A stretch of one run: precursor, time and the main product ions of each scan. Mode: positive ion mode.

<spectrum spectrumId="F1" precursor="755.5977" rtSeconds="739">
<productMz>184.0759 319.2315 320.2341 321.2404 435.3563 437.3725 438.3765 473.3343 474.3406 639.5089 640.5135 752.5378 753.5817 755.5966</productMz>
<i>0.033 0.154 0.026 0.018 0.023 0.031 0.018 0.065 0.023 0.064 0.028 0.018 0.070 1.000</i>
</spectrum>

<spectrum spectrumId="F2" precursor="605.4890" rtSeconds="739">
<productMz>155.1470 211.2077 327.2614 355.2877 377.2761 383.3238 405.3111 411.3576 412.3600 433.3401 434.3405 439.3883 461.3743 605.4905</productMz>
<i>0.085 0.032 0.046 0.057 0.034 0.092 0.051 0.129 0.061 0.054 0.033 0.093 0.044 1.000</i>
</spectrum>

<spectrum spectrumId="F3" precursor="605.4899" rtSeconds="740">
<productMz>127.1148 155.1454 327.2585 355.2935 377.2756 383.3274 405.3034 411.3563 412.3619 433.3421 439.3895 440.3882 461.3753 605.4899</productMz>
<i>0.027 0.047 0.043 0.095 0.043 0.063 0.030 0.129 0.035 0.051 0.082 0.034 0.051 1.000</i>
</spectrum>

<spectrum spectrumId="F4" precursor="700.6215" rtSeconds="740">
<productMz>293.2111 321.2474 381.3073 383.3255 384.3282 409.3413 411.3572 425.3367 447.3170 577.5308 578.5375 593.5325 615.5090 617.5220</productMz>
<i>0.199 0.662 0.205 1.000 0.285 0.323 0.505 0.180 0.328 0.378 0.164 0.276 0.394 0.178</i>
</spectrum>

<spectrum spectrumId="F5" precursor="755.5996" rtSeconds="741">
<productMz>184.0745 319.2303 437.3766 473.3362 639.5063 640.5242 753.5833 753.8392 755.5951</productMz>
<i>0.106 0.135 0.052 0.111 0.089 0.051 0.063 0.048 1.000</i>
</spectrum>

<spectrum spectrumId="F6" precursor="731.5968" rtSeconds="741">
<productMz>319.2326 321.2475 409.3389 411.3601 447.3180 449.3347 641.5272 729.5809 731.5943</productMz>
<i>0.127 0.093 0.050 0.046 0.051 0.040 0.066 1.000 0.942</i>
</spectrum>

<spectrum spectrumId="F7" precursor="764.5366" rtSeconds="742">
<productMz>109.1038 239.2426 282.2865 313.2842 354.2859 385.2828 621.4933 623.5147 624.5195 625.5228 761.0319 761.5180</productMz>
<i>0.042 0.054 0.068 0.089 0.054 0.042 0.041 1.000 0.488 0.134 0.093 0.093</i>
</spectrum>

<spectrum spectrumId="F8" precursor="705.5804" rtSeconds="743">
<productMz>293.2197 321.2488 323.2629 383.3227 384.3279 405.3084 409.3412 411.3576 435.3586 449.3363 595.5421 617.5312 703.5635 705.5792</productMz>
<i>0.036 0.023 0.057 0.054 0.035 0.036 0.062 0.070 0.023 0.048 0.028 0.065 0.249 1.000</i>
</spectrum>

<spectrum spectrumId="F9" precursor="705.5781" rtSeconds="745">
<productMz>293.2111 323.2627 383.3239 384.3268 409.3406 411.3550 427.3501 449.3344 450.3379 595.5453 617.5302 618.5231 703.5659 705.5790</productMz>
<i>0.026 0.075 0.029 0.025 0.064 0.049 0.020 0.044 0.022 0.022 0.049 0.033 0.177 1.000</i>
</spectrum>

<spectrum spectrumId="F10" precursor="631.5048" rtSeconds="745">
<productMz>121.0979 135.1220 155.1450 327.2600 328.2697 349.2462 350.2429 437.3799 438.3751 459.3522 493.4346 494.4416 515.4230 631.5035</productMz>
<i>0.019 0.020 0.030 0.140 0.025 0.065 0.026 0.075 0.033 0.036 0.092 0.065 0.056 1.000</i>
</spectrum>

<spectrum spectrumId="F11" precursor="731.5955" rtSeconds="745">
<productMz>319.2300 321.2455 322.2515 323.2598 409.3378 411.3521 449.3257 641.5300 643.5400 644.5414 729.5788 731.5950</productMz>
<i>0.042 0.052 0.023 0.042 0.037 0.039 0.026 0.023 0.028 0.021 0.486 1.000</i>
</spectrum>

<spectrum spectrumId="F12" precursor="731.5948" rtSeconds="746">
<productMz>319.2320 321.2476 323.2599 409.3416 411.3537 445.3070 449.3324 475.3508 615.5100 641.5231 643.5388 729.5765 731.5948</productMz>
<i>0.054 0.050 0.026 0.034 0.029 0.017 0.036 0.028 0.022 0.018 0.045 0.418 1.000</i>
</spectrum>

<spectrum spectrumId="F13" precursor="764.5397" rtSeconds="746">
<productMz>109.1044 239.2393 354.2871 386.2838 599.5182 623.5160 624.5200 625.5277 626.5316 764.5402</productMz>
<i>0.064 0.041 0.050 0.042 0.050 1.000 0.335 0.077 0.065 0.048</i>
</spectrum>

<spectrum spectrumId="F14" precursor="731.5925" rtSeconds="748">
<productMz>319.2301 321.2415 411.3552 447.3254 473.3411 615.5066 728.5057 729.5778 731.5958</productMz>
<i>0.125 0.087 0.124 0.060 0.046 0.109 0.057 0.595 1.000</i>
</spectrum>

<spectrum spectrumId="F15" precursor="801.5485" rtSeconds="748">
<productMz>309.2870 310.2897 311.3005 312.3054 801.5486</productMz>
<i>0.104 0.090 0.219 0.054 1.000</i>
</spectrum>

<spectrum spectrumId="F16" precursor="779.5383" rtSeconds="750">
<productMz>184.0766 236.2412 264.2765 309.2856 310.2939 311.3004 312.2988 779.5355</productMz>
<i>0.135 0.031 0.107 0.121 0.046 0.163 0.051 1.000</i>
</spectrum>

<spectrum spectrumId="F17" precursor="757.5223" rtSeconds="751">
<productMz>309.2900 311.3004 319.2258 475.3583 755.4639 755.5963 757.5185</productMz>
<i>0.084 0.115 0.037 0.039 0.111 0.139 1.000</i>
</spectrum>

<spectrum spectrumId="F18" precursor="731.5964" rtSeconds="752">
<productMz>309.2803 311.2983 319.2257 321.2482 411.3539 412.3559 447.3158 475.3537 616.5110 641.5345 643.5357 728.0100 729.5778 731.5908</productMz>
<i>0.076 0.057 0.064 0.044 0.043 0.028 0.030 0.043 0.032 0.028 0.049 0.031 0.368 1.000</i>
</spectrum>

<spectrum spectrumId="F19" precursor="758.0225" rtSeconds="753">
<productMz>184.0754 309.2846 310.2881 311.3001 312.3021 321.2446 322.2419 437.3703 641.5161 755.4669 755.5930 756.4808 758.0201</productMz>
<i>0.013 0.091 0.014 0.118 0.033 0.017 0.010 0.012 0.012 0.028 0.065 0.034 1.000</i>
</spectrum>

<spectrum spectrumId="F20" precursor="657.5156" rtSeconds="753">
<productMz>353.2733 355.2892 377.2736 407.3232 409.3344 547.4808 548.4733 569.4605 570.4609 657.5183</productMz>
<i>0.071 0.095 0.048 0.056 0.027 0.085 0.040 0.064 0.034 1.000</i>
</spectrum>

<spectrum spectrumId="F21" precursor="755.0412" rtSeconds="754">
<productMz>184.0732 309.2845 310.2872 311.2998 312.2995 475.3342 752.5281 755.0490</productMz>
<i>0.219 0.737 0.270 1.000 0.170 0.092 0.105 0.115</i>
</spectrum>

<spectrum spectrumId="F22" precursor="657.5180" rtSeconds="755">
<productMz>211.2112 355.2907 356.2959 377.2715 407.3219 408.3274 429.3093 547.4806 548.4895 569.4698 570.4807 591.5080 655.5861 657.5178</productMz>
<i>0.021 0.102 0.036 0.071 0.053 0.026 0.052 0.078 0.064 0.040 0.022 0.032 0.020 1.000</i>
</spectrum>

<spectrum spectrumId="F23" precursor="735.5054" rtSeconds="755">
<productMz>309.2850 310.2866 311.2991 312.3015 731.5852 732.5021 732.5981 733.0347 733.6024 735.5065</productMz>
<i>0.089 0.015 0.110 0.025 0.043 0.019 0.136 0.012 0.061 1.000</i>
</spectrum>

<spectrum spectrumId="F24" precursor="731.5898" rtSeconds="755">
<productMz>309.2837 310.2827 311.3006 312.3043 321.2473 411.3537 447.3144 475.3517 641.5203 729.5728 731.5916</productMz>
<i>0.312 0.039 0.322 0.089 0.047 0.039 0.061 0.054 0.037 0.511 1.000</i>
</spectrum>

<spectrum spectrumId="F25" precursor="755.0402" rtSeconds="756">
<productMz>184.0736 309.2802 310.2982 311.2995 312.3054 317.2104 319.2289 475.3525 751.5637 753.4891</productMz>
<i>0.189 0.644 0.264 1.000 0.312 0.264 0.237 0.184 0.191 0.211</i>
</spectrum>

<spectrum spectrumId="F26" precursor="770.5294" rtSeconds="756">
<productMz>184.0757 309.2832 337.3175 625.5267 768.5288 768.8408 770.5271</productMz>
<i>0.054 0.064 0.082 0.046 0.174 0.050 1.000</i>
</spectrum>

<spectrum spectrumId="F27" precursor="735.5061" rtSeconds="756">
<productMz>99.0443 121.1041 309.2844 310.2880 311.2993 312.3071 411.3449 412.3660 599.5150 731.5908 732.5972 733.5273 733.5978 735.5038</productMz>
<i>0.006 0.007 0.068 0.017 0.098 0.012 0.008 0.008 0.018 0.037 0.127 0.013 0.052 1.000</i>
</spectrum>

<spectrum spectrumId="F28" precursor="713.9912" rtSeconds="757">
<productMz>309.2822 313.2870 384.3244 573.5058 711.4374 712.4709 713.9932</productMz>
<i>0.061 0.032 0.032 0.053 0.085 0.036 1.000</i>
</spectrum>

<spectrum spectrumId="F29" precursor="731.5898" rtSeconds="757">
<productMz>184.0761 273.1933 309.2837 311.2982 312.3034 319.2314 321.2447 411.3548 433.3389 447.3197 728.5610 729.4489 729.5731 731.5920</productMz>
<i>0.046 0.031 0.243 0.239 0.060 0.057 0.079 0.063 0.042 0.053 0.032 0.036 0.749 1.000</i>
</spectrum>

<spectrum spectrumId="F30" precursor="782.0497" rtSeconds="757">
<productMz>164.0127 184.0765 185.0791 309.2842 310.2883 311.2986 645.4926 743.4709 778.6366 779.5338 779.6334 780.0325 780.5445 782.0498</productMz>
<i>0.026 0.478 0.061 0.145 0.027 0.142 0.040 0.033 0.064 0.279 0.055 0.247 0.148 1.000</i>
</spectrum>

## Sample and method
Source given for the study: food metagenome
Instrument: maXis
Study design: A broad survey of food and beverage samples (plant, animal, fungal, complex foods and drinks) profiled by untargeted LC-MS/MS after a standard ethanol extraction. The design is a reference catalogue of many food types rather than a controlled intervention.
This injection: method: C18 reverse phase UHPLC, ESI positive, Bruker maXis impact HD; extract: ethanol-water (19:1); material: Custard; setting: solid material, frozen; food category: food_source_complex
Data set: GFOP - Food - Beverage - Data set 1
